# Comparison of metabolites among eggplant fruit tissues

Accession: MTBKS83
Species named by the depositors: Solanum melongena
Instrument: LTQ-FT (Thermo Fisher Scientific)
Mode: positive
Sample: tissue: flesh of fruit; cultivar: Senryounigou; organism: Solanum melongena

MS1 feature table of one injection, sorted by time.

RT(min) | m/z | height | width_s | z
36.73 | 1119.858 | 7.7e2 | 13 | -
36.73 | 747.509 | 6.5e2 | 22 | -
36.73 | 686.453 | 6.2e2 | 27 | -
36.73 | 625.249 | 5.3e2 | 22 | -
36.78 | 687.496 | 1.6e3 | 24 | -
36.78 | 1124.600 | 1.1e3 | 21 | -
36.78 | 376.053 | 1.1e3 | 43 | -
36.78 | 679.351 | 7.6e2 | 21 | -
36.82 | 391.284 | 2.3e3 | 161 | -
36.82 | 1124.710 | 1.7e3 | 34 | -
36.82 | 1123.734 | 1.4e3 | 166 | -
36.82 | 707.416 | 1.0e3 | 144 | -
36.82 | 1132.829 | 9.5e2 | 43 | -
36.82 | 685.449 | 8.4e2 | 86 | -
36.82 | 610.246 | 7.0e2 | 67 | -
36.82 | 707.501 | 6.8e2 | 30 | -
36.82 | 1120.667 | 6.7e2 | 21 | -
36.82 | 1141.704 | 5.6e2 | 24 | -
36.87 | 541.281 | 2.7e3 | 24 | -
36.87 | 235.177 | 2.1e3 | 51 | -
36.87 | 609.268 | 1.8e3 | 43 | -
36.87 | 1121.733 | 1.2e3 | 42 | -
36.87 | 1119.646 | 1.1e3 | 97 | -
36.87 | 724.513 | 8.1e2 | 83 | -
36.87 | 1123.815 | 7.0e2 | 32 | -
36.87 | 724.422 | 6.3e2 | 48 | -
36.87 | 810.484 | 6.1e2 | 37 | -
36.91 | 696.359 | 2.2e3 | 51 | -
36.91 | 188.018 | 9.8e2 | 35 | -
36.91 | 551.341 | 7.8e2 | 29 | -
36.96 | 249.206 | 1.6e3 | 82 | -
36.96 | 1123.779 | 7.8e2 | 56 | -
36.96 | 708.489 | 5.1e2 | 11 | -
37.00 | 311.222 | 1.7e3 | 11 | -
37.00 | 683.464 | 1.5e3 | 111 | -
37.05 | 716.524 | 1.2e3 | 16 | -
37.05 | 552.356 | 1.1e3 | 51 | -
37.05 | 745.464 | 9.6e2 | 70 | -
37.05 | 714.457 | 7.6e2 | 54 | -
37.09 | 376.019 | 1.9e3 | 59 | -
37.09 | 699.496 | 1.6e3 | 60 | -
37.09 | 745.486 | 1.3e3 | 42 | -
37.09 | 810.852 | 8.5e2 | 65 | -
37.09 | 574.491 | 8.3e2 | 14 | -
37.09 | 714.440 | 8.2e2 | 51 | -
37.14 | 378.016 | 1.8e3 | 16 | -
37.14 | 1123.552 | 1.0e3 | 15 | -
37.14 | 1120.782 | 9.2e2 | 21 | -
37.18 | 405.197 | 9.0e2 | 26 | -
37.18 | 117.589 | 8.3e2 | 69 | -
37.18 | 405.205 | 8.3e2 | 16 | -
37.18 | 551.330 | 8.2e2 | 13 | -
37.22 | 1123.510 | 1.4e3 | 57 | -
37.22 | 266.233 | 1.4e3 | 34 | -
37.22 | 1118.552 | 1.3e3 | 16 | -
37.22 | 235.187 | 1.0e3 | 68 | -
37.22 | 746.467 | 7.5e2 | 43 | -
37.22 | 684.468 | 7.4e2 | 11 | -
37.26 | 378.039 | 2.7e3 | 27 | -
37.26 | 1104.707 | 1.5e3 | 87 | -
37.26 | 1118.648 | 1.5e3 | 42 | -
37.26 | 172.775 | 1.1e3 | 11 | -
37.26 | 1124.597 | 8.8e2 | 26 | -
37.29 | 259.151 | 2.3e3 | 11 | -
37.29 | 259.167 | 2.2e3 | 13 | -
37.29 | 380.038 | 1.8e3 | 214 | -
37.29 | 259.165 | 1.7e3 | 16 | -
37.29 | 259.149 | 1.4e3 | 13 | -
37.29 | 1139.740 | 1.2e3 | 25 | 1
37.29 | 519.374 | 7.9e2 | 11 | -
37.29 | 378.051 | 6.7e2 | 33 | -
37.33 | 378.016 | 2.0e3 | 11 | -
37.33 | 259.153 | 1.9e3 | 16 | -
37.33 | 333.283 | 1.9e3 | 9 | -
37.33 | 1140.702 | 1.1e3 | 95 | -
37.33 | 172.772 | 1.0e3 | 9 | -
37.33 | 391.277 | 7.1e2 | 23 | -
37.36 | 259.168 | 1.8e3 | 18 | -
37.36 | 259.660 | 1.5e3 | 18 | -
37.36 | 745.523 | 1.3e3 | 23 | -
37.36 | 595.471 | 1.1e3 | 16 | -
37.36 | 724.456 | 9.4e2 | 85 | -
37.36 | 518.248 | 8.9e2 | 13 | -
37.36 | 811.442 | 8.1e2 | 9 | -
37.36 | 811.464 | 7.9e2 | 18 | -
37.36 | 1124.624 | 7.3e2 | 29 | -
37.40 | 541.282 | 1.7e3 | 34 | -
37.40 | 1139.568 | 1.1e3 | 47 | -
37.44 | 707.486 | 9.9e2 | 144 | -
37.48 | 378.016 | 1.7e3 | 9 | -
37.48 | 716.525 | 8.3e2 | 20 | -
37.52 | 332.284 | 1.2e3 | 28 | -
37.52 | 1132.830 | 1.1e3 | 17 | -
37.55 | 995.607 | 1.4e3 | 16 | -
37.55 | 1119.559 | 8.8e2 | 11 | -
37.55 | 376.053 | 7.4e2 | 14 | -
37.59 | 655.390 | 2.4e3 | 13 | -
37.59 | 714.474 | 1.7e3 | 67 | -
37.59 | 611.287 | 1.6e3 | 74 | -
37.59 | 159.427 | 1.5e3 | 10 | -
37.59 | 382.029 | 1.2e3 | 53 | -
37.59 | 236.180 | 7.6e2 | 38 | -
37.63 | 239.136 | 2.6e3 | 11 | -
37.63 | 1086.565 | 2.5e3 | 13 | -
37.63 | 955.637 | 2.2e3 | 15 | -
37.63 | 159.428 | 2.2e3 | 13 | -
37.63 | 559.353 | 1.6e3 | 24 | -
37.63 | 1132.788 | 1.5e3 | 33 | -
37.63 | 477.775 | 1.2e3 | 8 | -
37.66 | 239.140 | 2.7e3 | 13 | -
37.66 | 159.429 | 2.5e3 | 10 | -
37.66 | 239.154 | 2.3e3 | 13 | -
37.66 | 159.429 | 2.2e3 | 13 | -
37.66 | 1049.059 | 2.2e3 | 10 | 2
37.66 | 159.432 | 2.1e3 | 10 | -
37.66 | 239.152 | 2.0e3 | 15 | -
37.66 | 1160.752 | 1.3e3 | 10 | -
37.66 | 159.426 | 1.2e3 | 10 | -
37.69 | 955.544 | 2.7e3 | 10 | -
37.69 | 1162.768 | 2.5e3 | 15 | -
37.69 | 239.155 | 1.9e3 | 8 | -
37.69 | 1132.673 | 1.9e3 | 10 | 1
37.69 | 376.019 | 1.8e3 | 10 | -
37.69 | 159.431 | 1.8e3 | 13 | -
37.69 | 1119.778 | 1.7e3 | 118 | -
37.69 | 478.210 | 1.5e3 | 8 | -
37.69 | 1118.633 | 1.3e3 | 24 | -
37.69 | 1140.616 | 1.3e3 | 31 | -
37.69 | 1124.738 | 1.1e3 | 54 | -
37.69 | 239.132 | 9.7e2 | 10 | -
37.69 | 609.319 | 8.2e2 | 22 | -
37.69 | 235.163 | 5.3e2 | 26 | -
37.73 | 1119.691 | 2.2e3 | 15 | -
37.73 | 1101.826 | 1.1e3 | 14 | -
37.73 | 1102.631 | 1.1e3 | 22 | -
37.76 | 810.350 | 1.0e3 | 47 | -
37.80 | 378.044 | 1.6e3 | 85 | -
37.80 | 745.522 | 1.1e3 | 9 | -
37.80 | 685.513 | 7.7e2 | 13 | -
37.89 | 378.016 | 1.8e3 | 71 | -
37.89 | 522.246 | 9.8e2 | 13 | -
37.89 | 522.255 | 9.1e2 | 13 | -
37.89 | 376.052 | 7.7e2 | 21 | -
37.89 | 746.470 | 6.1e2 | 21 | -
37.89 | 756.578 | 5.5e2 | 23 | -
37.93 | 522.264 | 1.6e3 | 16 | -
37.93 | 745.540 | 1.1e3 | 21 | -
37.93 | 810.391 | 9.5e2 | 18 | 2
37.93 | 707.486 | 8.6e2 | 35 | -
37.93 | 1123.554 | 8.3e2 | 28 | -
37.97 | 380.038 | 1.5e3 | 203 | -
37.97 | 522.303 | 8.8e2 | 13 | -
37.97 | 1124.770 | 7.7e2 | 24 | -
38.02 | 724.514 | 8.5e2 | 11 | -
38.02 | 304.647 | 5.3e2 | 16 | -
38.07 | 376.019 | 1.7e3 | 21 | -
38.07 | 377.043 | 1.4e3 | 21 | -
38.07 | 716.513 | 1.1e3 | 29 | -
38.07 | 707.443 | 9.6e2 | 28 | -
38.07 | 198.185 | 9.2e2 | 70 | -
38.07 | 686.453 | 7.4e2 | 25 | -
38.11 | 236.185 | 2.1e3 | 16 | -
38.11 | 1142.662 | 9.2e2 | 26 | -
38.11 | 811.444 | 8.5e2 | 23 | -
38.11 | 382.029 | 7.7e2 | 13 | -
38.11 | 811.378 | 6.3e2 | 18 | -
38.15 | 376.052 | 8.3e2 | 15 | -
38.15 | 784.586 | 8.2e2 | 28 | -
38.19 | 1146.756 | 2.0e3 | 53 | -
38.19 | 518.297 | 1.6e3 | 24 | -
38.19 | 379.031 | 5.0e2 | 18 | -
38.23 | 353.268 | 2.3e3 | 10 | -
38.23 | 532.329 | 1.7e3 | 13 | -
38.23 | 515.341 | 1.5e3 | 10 | -
38.23 | 714.542 | 7.6e2 | 26 | -
38.28 | 610.298 | 1.0e3 | 23 | -
38.28 | 380.022 | 9.5e2 | 46 | -
38.32 | 378.048 | 1.0e3 | 73 | -
38.36 | 1494.501 | 1.4e3 | 36 | -
38.36 | 470.357 | 1.2e3 | 22 | -
38.36 | 597.331 | 1.1e3 | 12 | -
38.40 | 479.305 | 2.8e3 | 20 | -
38.40 | 597.319 | 1.9e3 | 12 | -
38.40 | 478.256 | 1.3e3 | 17 | -
38.40 | 478.248 | 1.0e3 | 10 | -
38.44 | 955.579 | 2.7e3 | 7 | -
38.44 | 579.293 | 2.6e3 | 12 | 1
38.44 | 597.280 | 2.1e3 | 17 | -
38.44 | 479.281 | 1.8e3 | 12 | -
38.44 | 597.255 | 1.2e3 | 20 | -
38.44 | 597.268 | 1.1e3 | 15 | -
38.44 | 1118.553 | 8.8e2 | 80 | -
38.44 | 708.402 | 8.3e2 | 15 | -
38.44 | 610.309 | 7.4e2 | 60 | -
38.44 | 738.488 | 6.0e2 | 25 | -
38.48 | 377.041 | 1.9e3 | 42 | -
38.48 | 810.393 | 1.1e3 | 52 | -
38.48 | 614.305 | 9.1e2 | 10 | -
38.48 | 378.010 | 7.9e2 | 43 | -
38.57 | 609.269 | 2.0e3 | 18 | -
38.57 | 249.206 | 1.4e3 | 83 | -
38.57 | 1123.592 | 1.2e3 | 78 | 1
38.57 | 188.017 | 1.0e3 | 35 | -
38.57 | 811.375 | 1.0e3 | 13 | -
38.57 | 1124.512 | 9.4e2 | 96 | -
38.57 | 811.464 | 8.5e2 | 21 | -
38.57 | 550.830 | 8.0e2 | 28 | -
38.57 | 1124.779 | 7.6e2 | 16 | -
38.57 | 714.541 | 7.2e2 | 75 | -
38.57 | 610.247 | 6.2e2 | 19 | -
38.61 | 687.496 | 1.8e3 | 31 | -
38.61 | 685.499 | 9.1e2 | 53 | -
38.65 | 541.282 | 2.4e3 | 18 | -
38.65 | 235.186 | 1.6e3 | 16 | -
38.65 | 724.422 | 8.9e2 | 70 | -
38.65 | 685.513 | 8.1e2 | 19 | -
38.65 | 189.015 | 7.0e2 | 16 | -
38.70 | 708.505 | 5.7e2 | 19 | -
38.74 | 1118.850 | 9.7e2 | 21 | -
38.74 | 236.180 | 8.1e2 | 62 | -
38.74 | 715.496 | 6.8e2 | 22 | -
38.74 | 1102.831 | 5.7e2 | 31 | -
38.79 | 757.557 | 2.0e3 | 99 | -
38.79 | 304.641 | 1.5e3 | 129 | -
38.83 | 1494.499 | 1.1e3 | 41 | -
38.83 | 712.500 | 1.1e3 | 52 | -
38.83 | 810.852 | 6.7e2 | 98 | -
38.88 | 601.334 | 2.7e3 | 30 | -
38.88 | 703.510 | 2.3e3 | 131 | -
38.88 | 532.348 | 1.9e3 | 11 | -
38.88 | 583.324 | 1.6e3 | 35 | -
38.88 | 618.362 | 1.1e3 | 19 | -
38.93 | 378.051 | 9.6e2 | 32 | -
38.93 | 1147.758 | 9.4e2 | 38 | -
38.93 | 405.204 | 7.1e2 | 60 | -
38.97 | 609.267 | 2.3e3 | 214 | -
38.97 | 1124.738 | 1.2e3 | 24 | -
39.02 | 707.475 | 1.9e3 | 19 | -
39.02 | 540.593 | 1.2e3 | 84 | -
39.02 | 601.343 | 1.0e3 | 13 | -
39.02 | 738.529 | 1.0e3 | 93 | -
39.02 | 550.829 | 8.3e2 | 24 | -
39.02 | 466.297 | 7.9e2 | 30 | -
39.02 | 304.628 | 5.0e2 | 30 | -
39.06 | 810.393 | 1.3e3 | 35 | -
39.06 | 724.457 | 1.3e3 | 38 | -
39.06 | 293.215 | 1.3e3 | 16 | -
39.06 | 449.253 | 1.1e3 | 38 | -
39.06 | 1132.657 | 7.9e2 | 35 | -
39.06 | 1119.601 | 5.7e2 | 19 | -
39.10 | 466.293 | 2.1e3 | 35 | -
39.10 | 559.342 | 7.9e2 | 33 | -
39.10 | 117.589 | 7.5e2 | 38 | -
39.10 | 746.528 | 7.0e2 | 19 | -
39.10 | 1123.815 | 6.9e2 | 14 | -
39.10 | 1132.832 | 6.7e2 | 19 | -
39.15 | 376.019 | 2.1e3 | 74 | -
39.15 | 378.016 | 1.7e3 | 11 | -
39.15 | 1133.709 | 1.1e3 | 33 | -
39.15 | 1102.645 | 8.8e2 | 22 | -
39.15 | 449.239 | 7.0e2 | 27 | -
39.15 | 709.486 | 6.9e2 | 41 | -
39.15 | 708.401 | 6.3e2 | 41 | -
39.15 | 811.444 | 5.9e2 | 35 | -
39.15 | 540.637 | 5.7e2 | 27 | -
39.19 | 811.919 | 2.2e3 | 16 | -
39.19 | 687.493 | 1.2e3 | 49 | -
39.19 | 1140.617 | 1.1e3 | 91 | -
39.19 | 449.248 | 9.4e2 | 35 | -
39.19 | 738.487 | 8.5e2 | 19 | -
39.19 | 701.494 | 7.8e2 | 13 | -
39.19 | 708.453 | 7.1e2 | 25 | -
39.24 | 377.041 | 2.1e3 | 33 | -
39.24 | 728.523 | 1.8e3 | 133 | -
39.24 | 309.998 | 1.1e3 | 49 | -
39.24 | 685.434 | 9.5e2 | 22 | -
39.24 | 1140.745 | 9.4e2 | 115 | -
39.29 | 378.039 | 2.7e3 | 19 | -
39.29 | 685.498 | 8.9e2 | 115 | -
39.29 | 1133.791 | 8.8e2 | 49 | -
39.29 | 700.502 | 8.0e2 | 33 | -
39.29 | 1101.825 | 6.8e2 | 25 | -
39.33 | 1119.694 | 2.4e3 | 14 | -
39.33 | 376.013 | 7.1e2 | 44 | -
39.33 | 379.033 | 4.9e2 | 16 | -
39.38 | 469.354 | 2.8e3 | 36 | -
39.38 | 391.284 | 2.1e3 | 33 | -
39.38 | 714.439 | 1.3e3 | 35 | -
39.38 | 726.498 | 1.3e3 | 141 | -
39.38 | 1142.659 | 1.1e3 | 61 | -
39.38 | 1124.560 | 9.6e2 | 25 | -
39.38 | 1124.771 | 9.1e2 | 92 | -
39.38 | 746.541 | 4.7e2 | 30 | -
39.42 | 1146.755 | 1.2e3 | 33 | -
39.42 | 816.657 | 6.5e2 | 19 | -
39.47 | 707.443 | 1.2e3 | 83 | -
39.47 | 378.046 | 1.1e3 | 38 | -
39.47 | 746.473 | 7.2e2 | 30 | -
39.47 | 117.590 | 5.9e2 | 14 | -
39.51 | 811.375 | 9.5e2 | 41 | -
39.51 | 714.488 | 8.2e2 | 19 | -
39.56 | 381.036 | 2.1e3 | 237 | -
39.56 | 810.393 | 9.9e2 | 25 | -
39.56 | 188.018 | 8.1e2 | 27 | -
39.61 | 293.211 | 2.0e3 | 33 | -
39.61 | 614.330 | 1.2e3 | 19 | -
39.61 | 784.586 | 1.1e3 | 74 | -
39.61 | 725.516 | 8.2e2 | 25 | -
39.61 | 707.506 | 6.8e2 | 30 | -
39.61 | 708.418 | 6.5e2 | 61 | -
39.61 | 377.034 | 6.1e2 | 38 | -
39.65 | 738.545 | 1.0e3 | 41 | -
39.65 | 380.022 | 1.0e3 | 96 | -
39.65 | 1102.582 | 9.4e2 | 61 | -
39.65 | 699.466 | 8.9e2 | 27 | -
39.65 | 685.433 | 5.9e2 | 22 | -
39.65 | 610.247 | 4.7e2 | 22 | -
39.70 | 266.233 | 1.6e3 | 57 | -
39.70 | 597.303 | 1.6e3 | 14 | -
39.70 | 708.486 | 1.2e3 | 98 | -
39.70 | 686.503 | 6.6e2 | 27 | -
39.70 | 1132.570 | 5.6e2 | 33 | -
39.74 | 739.511 | 2.6e3 | 143 | -
39.74 | 378.039 | 2.5e3 | 36 | -
39.74 | 1123.808 | 9.9e2 | 30 | -
39.74 | 702.526 | 7.8e2 | 77 | -
39.79 | 382.029 | 9.3e2 | 104 | -
39.79 | 1118.854 | 9.2e2 | 38 | -
39.79 | 738.472 | 9.2e2 | 49 | -
39.79 | 724.421 | 7.9e2 | 41 | -
39.83 | 724.513 | 1.4e3 | 30 | -
39.83 | 1123.769 | 1.4e3 | 28 | -
39.83 | 707.485 | 1.3e3 | 52 | -
39.83 | 685.448 | 1.3e3 | 96 | -
39.83 | 745.465 | 1.1e3 | 110 | -
39.83 | 685.513 | 1.0e3 | 33 | -
39.83 | 714.457 | 9.6e2 | 169 | -
39.83 | 811.444 | 9.3e2 | 61 | -
39.83 | 714.567 | 8.6e2 | 16 | -
39.83 | 756.594 | 8.5e2 | 74 | -
39.83 | 702.472 | 8.2e2 | 25 | -
39.83 | 1103.753 | 8.0e2 | 80 | -
39.83 | 810.851 | 7.1e2 | 19 | -
39.88 | 709.471 | 2.9e3 | 94 | -
39.88 | 266.233 | 1.5e3 | 42 | -
39.88 | 756.577 | 9.9e2 | 93 | -
39.88 | 685.419 | 8.6e2 | 71 | -
39.88 | 708.503 | 7.3e2 | 30 | -
39.88 | 746.527 | 5.9e2 | 17 | -
39.93 | 540.967 | 6.2e2 | 22 | -
39.97 | 249.206 | 1.7e3 | 19 | -
39.97 | 712.501 | 1.2e3 | 47 | -
39.97 | 684.468 | 1.1e3 | 89 | -
39.97 | 607.265 | 7.0e2 | 41 | -
40.06 | 745.486 | 9.3e2 | 49 | -
40.06 | 188.017 | 7.8e2 | 49 | -
40.06 | 626.280 | 7.6e2 | 36 | -
40.06 | 715.480 | 6.5e2 | 39 | -
40.11 | 711.496 | 2.8e3 | 186 | -
40.11 | 687.496 | 1.8e3 | 95 | -
40.11 | 745.540 | 1.2e3 | 143 | -
40.11 | 609.319 | 1.0e3 | 50 | -
40.11 | 700.502 | 1.0e3 | 22 | -
40.11 | 609.243 | 9.7e2 | 97 | -
40.11 | 702.541 | 7.1e2 | 75 | -
40.11 | 117.589 | 7.0e2 | 60 | -
40.11 | 725.514 | 5.8e2 | 14 | -
40.11 | 379.044 | 5.6e2 | 42 | -
40.16 | 707.432 | 2.1e3 | 188 | -
40.16 | 380.026 | 9.6e2 | 39 | -
40.16 | 714.440 | 9.0e2 | 44 | -
40.16 | 810.481 | 7.7e2 | 39 | -
40.16 | 188.017 | 7.2e2 | 48 | -
40.25 | 707.475 | 1.7e3 | 52 | -
40.25 | 704.521 | 8.0e2 | 28 | -
40.25 | 686.450 | 6.8e2 | 49 | -
40.25 | 1140.565 | 6.5e2 | 36 | -
40.30 | 378.016 | 1.9e3 | 44 | -
40.30 | 708.435 | 1.4e3 | 106 | -
40.30 | 378.044 | 1.1e3 | 20 | -
40.34 | 683.464 | 2.4e3 | 139 | -
40.34 | 716.524 | 1.8e3 | 36 | -
40.34 | 595.472 | 1.6e3 | 106 | -
40.34 | 700.490 | 1.5e3 | 44 | 1
40.34 | 810.893 | 8.4e2 | 33 | -
40.39 | 571.473 | 1.1e3 | 63 | -
40.39 | 1121.732 | 9.0e2 | 41 | -
40.39 | 724.529 | 8.5e2 | 55 | -
40.39 | 685.419 | 7.3e2 | 20 | -
40.39 | 353.724 | 6.8e2 | 17 | -
40.39 | 811.465 | 6.7e2 | 36 | -
40.43 | 551.352 | 2.8e3 | 62 | -
40.43 | 1123.555 | 1.3e3 | 112 | -
40.43 | 1119.649 | 1.0e3 | 104 | -
40.43 | 540.597 | 1.0e3 | 28 | 3
40.43 | 746.485 | 6.7e2 | 22 | -
40.43 | 551.342 | 5.7e2 | 39 | -
40.48 | 236.184 | 2.6e3 | 58 | -
40.48 | 524.299 | 1.2e3 | 17 | -
40.48 | 249.206 | 1.0e3 | 42 | -
